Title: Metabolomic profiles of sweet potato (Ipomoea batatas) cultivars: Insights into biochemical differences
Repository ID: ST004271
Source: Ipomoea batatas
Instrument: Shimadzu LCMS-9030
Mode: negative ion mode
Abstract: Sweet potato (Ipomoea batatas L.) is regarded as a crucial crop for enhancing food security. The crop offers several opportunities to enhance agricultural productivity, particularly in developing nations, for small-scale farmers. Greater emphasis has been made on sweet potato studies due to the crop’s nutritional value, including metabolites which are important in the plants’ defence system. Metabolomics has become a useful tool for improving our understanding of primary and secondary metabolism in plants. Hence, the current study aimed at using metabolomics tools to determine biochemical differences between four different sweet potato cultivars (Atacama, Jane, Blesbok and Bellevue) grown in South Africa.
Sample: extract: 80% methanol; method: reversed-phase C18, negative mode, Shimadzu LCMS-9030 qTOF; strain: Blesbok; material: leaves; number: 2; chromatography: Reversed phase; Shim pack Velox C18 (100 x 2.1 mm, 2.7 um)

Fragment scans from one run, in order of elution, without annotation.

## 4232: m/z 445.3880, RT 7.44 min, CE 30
110.9851 -- 1; 167.0113 -- 1; 185.0220 -- 3; 233.2279 -- 1; 259.2066 -- 1; 275.2020 -- 1; 277.2174 -- 100; 277.3169 -- 1; 277.3342 -- 2

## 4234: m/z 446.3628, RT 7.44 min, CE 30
110.9856 -- 1; 167.0109 -- 1; 185.0224 -- 3; 260.2115 -- 2; 276.2060 -- 1; 277.2173 -- 25; 278.2208 -- 100; 278.3209 -- 2; 278.3328 -- 1; 278.3434 -- 1

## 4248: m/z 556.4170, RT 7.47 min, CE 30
122.9763 -- 5; 125.0239 -- 5; 148.9921 -- 10; 152.9867 -- 17; 164.9857 -- 27; 182.9976 -- 5; 206.9970 -- 9; 225.0070 -- 100; 226.0110 -- 30; 243.0163 -- 7; 255.2312 -- 5; 256.2361 -- 13; 299.0432 -- 20; 300.0463 -- 12; 556.4140 -- 16

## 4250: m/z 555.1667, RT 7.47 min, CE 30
122.9752 -- 4; 125.0243 -- 7; 148.9915 -- 8; 152.9858 -- 12; 164.9857 -- 25; 182.9969 -- 6; 206.9968 -- 12; 225.0074 -- 100; 225.0993 -- 3; 243.0183 -- 11; 255.2330 -- 14; 299.0440 -- 25; 555.1638 -- 15

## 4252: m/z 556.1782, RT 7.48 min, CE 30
122.9751 -- 6; 125.0239 -- 6; 134.9753 -- 5; 148.9918 -- 9; 152.9858 -- 15; 164.9863 -- 30; 165.9881 -- 6; 182.9972 -- 6; 206.9974 -- 11; 225.0077 -- 100; 225.0969 -- 5; 226.0108 -- 32; 243.0182 -- 9; 255.2343 -- 5; 256.2368 -- 11; 299.0439 -- 17; 300.0467 -- 12; 556.1828 -- 29

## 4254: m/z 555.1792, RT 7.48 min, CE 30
122.9753 -- 4; 125.0236 -- 7; 134.9752 -- 4; 148.9913 -- 8; 152.9860 -- 13; 164.9861 -- 26; 182.9967 -- 4; 206.9965 -- 12; 225.0076 -- 100; 243.0176 -- 10; 255.2328 -- 16; 299.0448 -- 22; 555.1817 -- 8

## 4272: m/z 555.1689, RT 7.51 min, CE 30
122.9757 -- 5; 125.0241 -- 6; 148.9913 -- 8; 152.9859 -- 13; 164.9859 -- 26; 182.9971 -- 6; 206.9966 -- 11; 225.0073 -- 100; 243.0178 -- 12; 255.2337 -- 14; 299.0444 -- 22; 555.1769 -- 15

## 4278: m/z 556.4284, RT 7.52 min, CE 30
122.9749 -- 5; 125.0246 -- 9; 134.9752 -- 7; 148.9916 -- 9; 152.9854 -- 15; 164.9861 -- 32; 165.9892 -- 6; 182.9984 -- 6; 206.9957 -- 7; 208.0022 -- 5; 225.0073 -- 100; 226.0107 -- 39; 243.0191 -- 15; 244.0209 -- 6; 255.2311 -- 5; 256.2361 -- 21; 299.0449 -- 22; 300.0470 -- 9; 556.4283 -- 13

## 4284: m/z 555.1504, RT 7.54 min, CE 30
125.0239 -- 8; 148.9914 -- 7; 152.9859 -- 15; 164.9858 -- 23; 182.9967 -- 5; 206.9967 -- 12; 225.0075 -- 100; 243.0176 -- 8; 255.2328 -- 14; 299.0445 -- 25; 555.1506 -- 13

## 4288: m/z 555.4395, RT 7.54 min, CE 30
122.9754 -- 4; 125.0239 -- 8; 134.9751 -- 4; 148.9916 -- 8; 152.9852 -- 12; 164.9861 -- 29; 182.9970 -- 8; 206.9967 -- 11; 225.0074 -- 100; 225.0979 -- 6; 243.0182 -- 10; 255.2328 -- 13; 299.0446 -- 26

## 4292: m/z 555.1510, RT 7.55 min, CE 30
125.0242 -- 6; 134.9752 -- 5; 148.9909 -- 7; 152.9862 -- 13; 164.9859 -- 21; 182.9966 -- 5; 206.9960 -- 10; 225.0076 -- 100; 243.0179 -- 11; 255.2330 -- 13; 299.0442 -- 24

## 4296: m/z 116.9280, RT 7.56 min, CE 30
100.9250 -- 100

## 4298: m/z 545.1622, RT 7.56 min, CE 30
164.9036 -- 82; 167.0102 -- 17; 171.0052 -- 33; 178.8846 -- 98; 178.9227 -- 30; 193.9075 -- 100; 194.9150 -- 69; 250.9447 -- 30; 377.1456 -- 24; 477.2815 -- 43; 509.1429 -- 33; 527.1517 -- 35; 545.1587 -- 31

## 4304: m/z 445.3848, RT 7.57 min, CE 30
110.9850 -- 3; 167.0113 -- 4; 185.0221 -- 4; 233.2273 -- 1; 259.2063 -- 2; 275.2017 -- 1; 277.2174 -- 100; 277.3168 -- 3; 277.3326 -- 2

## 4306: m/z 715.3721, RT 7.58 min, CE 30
133.0316 -- 7; 173.0455 -- 100; 177.0196 -- 8; 193.0491 -- 5; 541.3177 -- 27; 715.3719 -- 26

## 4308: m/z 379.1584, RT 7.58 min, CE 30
100.9330 -- 27; 116.9285 -- 100

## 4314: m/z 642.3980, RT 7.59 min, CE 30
279.2334 -- 11; 344.1462 -- 6; 362.1558 -- 100; 363.1646 -- 12; 642.3972 -- 44

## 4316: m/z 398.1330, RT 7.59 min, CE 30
118.8988 -- 100; 119.9075 -- 24; 237.4216 -- 8; 362.1530 -- 23

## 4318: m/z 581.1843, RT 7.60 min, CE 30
117.0480 -- 4; 167.0106 -- 11; 171.0069 -- 7; 234.9117 -- 6; 235.9172 -- 11; 236.9279 -- 23; 253.9282 -- 7; 277.2182 -- 100; 298.9615 -- 9; 445.2347 -- 34; 581.1818 -- 11

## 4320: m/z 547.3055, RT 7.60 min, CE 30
194.8207 -- 2; 347.2585 -- 7; 379.2855 -- 100

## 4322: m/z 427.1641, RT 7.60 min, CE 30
102.9326 -- 60; 177.0202 -- 50; 287.1347 -- 86; 289.1458 -- 100

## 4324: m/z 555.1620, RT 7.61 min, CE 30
125.0238 -- 6; 134.9755 -- 4; 148.9912 -- 7; 152.9860 -- 13; 164.9861 -- 27; 206.9971 -- 11; 225.0075 -- 100; 243.0194 -- 5; 255.2331 -- 16; 299.0450 -- 25; 555.1600 -- 19

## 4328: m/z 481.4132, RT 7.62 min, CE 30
150.9797 -- 1; 152.9956 -- 100; 153.0585 -- 2; 153.0771 -- 4; 171.0062 -- 15; 227.0321 -- 7; 245.0432 -- 100; 245.1387 -- 1; 245.1485 -- 2; 253.2172 -- 26

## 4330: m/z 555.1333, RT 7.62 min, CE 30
125.0241 -- 7; 148.9905 -- 9; 152.9856 -- 10; 164.9860 -- 28; 206.9968 -- 10; 225.0077 -- 100; 225.0936 -- 5; 243.0178 -- 5; 255.2332 -- 12; 299.0443 -- 24; 555.1289 -- 5

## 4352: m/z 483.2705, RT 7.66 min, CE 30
152.9956 -- 11; 154.9996 -- 2; 227.0328 -- 1; 245.0430 -- 4; 246.0450 -- 2; 247.0477 -- 4; 255.2332 -- 100; 255.3199 -- 1; 483.2679 -- 2

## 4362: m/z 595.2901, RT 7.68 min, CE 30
152.9951 -- 91; 241.0104 -- 60; 279.2329 -- 100; 315.0514 -- 39; 595.2944 -- 96

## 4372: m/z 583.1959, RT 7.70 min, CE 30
150.9804 -- 46; 205.9097 -- 57; 227.0030 -- 64; 236.9264 -- 100; 300.9655 -- 39; 475.1567 -- 35; 492.1575 -- 84; 583.2023 -- 67

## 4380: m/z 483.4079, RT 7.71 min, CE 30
152.9955 -- 8; 245.0424 -- 1; 255.2330 -- 100

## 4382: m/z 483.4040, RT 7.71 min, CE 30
152.9957 -- 8; 227.0333 -- 1; 245.0440 -- 2; 255.2331 -- 100

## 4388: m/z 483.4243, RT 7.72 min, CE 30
152.9955 -- 7; 245.0433 -- 1; 255.2329 -- 100

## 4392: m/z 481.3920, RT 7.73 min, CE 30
152.9956 -- 100; 153.0671 -- 2; 153.0783 -- 2; 171.0059 -- 12; 227.0322 -- 8; 245.0434 -- 83; 245.1273 -- 2; 245.1393 -- 1; 245.1478 -- 2; 253.2177 -- 23

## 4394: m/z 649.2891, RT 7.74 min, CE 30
146.1031 -- 2; 581.1309 -- 4; 581.3008 -- 100; 581.8897 -- 5

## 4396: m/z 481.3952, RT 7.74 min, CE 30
152.9955 -- 100; 153.0610 -- 2; 153.0729 -- 3; 171.0061 -- 15; 227.0327 -- 10; 245.0434 -- 85; 245.1264 -- 1; 245.1495 -- 1; 253.2176 -- 26; 409.3101 -- 1

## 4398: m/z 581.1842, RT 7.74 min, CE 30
125.0238 -- 7; 148.9905 -- 5; 152.9857 -- 7; 164.9855 -- 18; 182.9963 -- 4; 206.9974 -- 6; 225.0078 -- 100; 243.0186 -- 4; 281.2493 -- 10; 299.0447 -- 25; 581.1848 -- 20

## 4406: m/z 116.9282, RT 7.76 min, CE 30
100.9247 -- 100

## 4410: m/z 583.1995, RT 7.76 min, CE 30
125.0241 -- 30; 164.9038 -- 13; 166.9828 -- 26; 205.9071 -- 29; 225.0089 -- 65; 227.0065 -- 100; 301.0435 -- 47; 583.2013 -- 79

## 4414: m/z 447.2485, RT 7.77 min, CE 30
277.2184 -- 28; 279.2321 -- 100

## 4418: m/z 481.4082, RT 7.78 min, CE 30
152.9957 -- 100; 153.0717 -- 5; 171.0063 -- 16; 227.0329 -- 7; 245.0432 -- 96; 245.1288 -- 2; 245.1503 -- 1; 253.2174 -- 26

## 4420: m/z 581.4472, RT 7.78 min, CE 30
122.9767 -- 4; 125.0239 -- 10; 148.9917 -- 6; 152.9857 -- 8; 164.9857 -- 25; 182.9984 -- 6; 206.9970 -- 10; 225.0074 -- 100; 243.0176 -- 16; 281.2498 -- 19; 299.0439 -- 24; 317.0567 -- 4; 581.4469 -- 12

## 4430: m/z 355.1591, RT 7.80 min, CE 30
116.9280 -- 100

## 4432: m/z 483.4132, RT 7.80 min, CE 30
152.9956 -- 7; 245.0433 -- 1; 255.2331 -- 100; 255.3199 -- 1

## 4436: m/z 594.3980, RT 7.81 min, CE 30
255.2304 -- 25; 338.1565 -- 100; 594.3953 -- 43

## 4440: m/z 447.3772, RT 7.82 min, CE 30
185.0223 -- 2; 279.2332 -- 100; 279.3191 -- 1; 279.3321 -- 1

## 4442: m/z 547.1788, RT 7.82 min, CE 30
167.0098 -- 1; 185.0220 -- 2; 347.2594 -- 5; 379.2860 -- 100; 379.3917 -- 4; 379.4179 -- 2; 379.6689 -- 1

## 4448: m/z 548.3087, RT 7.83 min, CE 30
164.9050 -- 3; 167.0126 -- 1; 185.0217 -- 2; 348.2616 -- 6; 379.2866 -- 18; 380.2220 -- 1; 380.2889 -- 100; 380.3877 -- 1; 380.3976 -- 1

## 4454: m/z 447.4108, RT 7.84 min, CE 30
110.9853 -- 1; 185.0222 -- 2; 279.2332 -- 100; 279.3508 -- 2

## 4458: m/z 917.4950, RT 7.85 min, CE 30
279.2334 -- 70; 447.2518 -- 100; 447.3879 -- 3; 917.4949 -- 59

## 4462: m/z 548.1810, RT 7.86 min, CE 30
163.8965 -- 2; 164.9050 -- 7; 165.9043 -- 3; 167.0103 -- 2; 178.8832 -- 4; 178.9201 -- 2; 179.8859 -- 3; 185.0232 -- 4; 193.9076 -- 6; 194.9142 -- 6; 195.9167 -- 3; 210.9106 -- 2; 211.9116 -- 3; 249.9284 -- 2; 250.9411 -- 3; 267.9453 -- 2; 348.2645 -- 8; 379.2871 -- 19; 380.1666 -- 2; 380.2896 -- 100; 380.4055 -- 6; 548.1768 -- 5

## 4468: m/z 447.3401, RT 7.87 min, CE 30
110.9851 -- 1; 167.0116 -- 1; 185.0217 -- 2; 279.2332 -- 100

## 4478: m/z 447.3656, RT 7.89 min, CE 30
110.9846 -- 1; 185.0220 -- 2; 279.2332 -- 100

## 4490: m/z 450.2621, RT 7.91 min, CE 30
279.2342 -- 18; 280.2362 -- 100; 281.2396 -- 42; 282.2407 -- 66

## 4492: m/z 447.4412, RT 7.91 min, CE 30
185.0224 -- 2; 279.2333 -- 100; 279.3490 -- 1

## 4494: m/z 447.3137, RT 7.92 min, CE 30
185.0224 -- 2; 279.2333 -- 100

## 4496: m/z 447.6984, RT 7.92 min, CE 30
110.9856 -- 1; 185.0231 -- 3; 261.2206 -- 1; 279.2331 -- 100; 279.3186 -- 1; 279.3364 -- 4; 280.2365 -- 39; 280.3344 -- 1

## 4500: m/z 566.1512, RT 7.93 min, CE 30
177.9110 -- 19; 193.9087 -- 100; 235.9177 -- 15; 250.9422 -- 18; 279.2357 -- 27; 441.1530 -- 31; 512.1692 -- 16; 530.1761 -- 62; 531.3786 -- 13

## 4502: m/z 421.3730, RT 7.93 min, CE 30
110.9850 -- 40; 152.9955 -- 9; 167.0111 -- 1; 185.0219 -- 100; 185.1015 -- 2; 185.1173 -- 2; 253.2175 -- 7

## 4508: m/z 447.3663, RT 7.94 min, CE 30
185.0221 -- 2; 279.2332 -- 100

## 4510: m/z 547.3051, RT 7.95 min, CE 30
110.9855 -- 3; 163.8977 -- 3; 164.9045 -- 14; 164.9955 -- 2; 167.0116 -- 8; 177.9135 -- 2; 178.8836 -- 13; 178.9211 -- 4; 179.8931 -- 2; 193.9077 -- 14; 194.9154 -- 11; 210.9106 -- 6; 249.9348 -- 4; 250.9424 -- 5; 252.9229 -- 3; 266.9361 -- 4; 267.9445 -- 3; 279.2332 -- 4; 347.2608 -- 6; 379.2859 -- 100; 511.1564 -- 2; 529.1685 -- 3

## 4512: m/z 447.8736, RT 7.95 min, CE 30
110.9851 -- 1; 185.0226 -- 2; 279.2328 -- 24; 279.3364 -- 1; 280.2364 -- 100; 280.3389 -- 3; 280.3509 -- 2

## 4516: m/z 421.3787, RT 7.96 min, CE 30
110.9849 -- 42; 152.9956 -- 9; 167.0102 -- 2; 185.0220 -- 100; 185.1048 -- 1; 185.1139 -- 1; 253.2176 -- 7

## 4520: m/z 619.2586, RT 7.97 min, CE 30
447.2525 -- 4; 459.1818 -- 13; 518.1968 -- 100; 532.2100 -- 11; 533.2198 -- 88; 587.2314 -- 8; 619.2573 -- 19

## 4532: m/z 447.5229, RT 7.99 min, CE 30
185.0223 -- 2; 279.2332 -- 100; 279.3502 -- 1

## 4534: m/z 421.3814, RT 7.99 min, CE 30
110.9848 -- 40; 152.9954 -- 10; 167.0113 -- 1; 185.0220 -- 100; 185.1044 -- 1; 185.1139 -- 1; 253.2174 -- 7
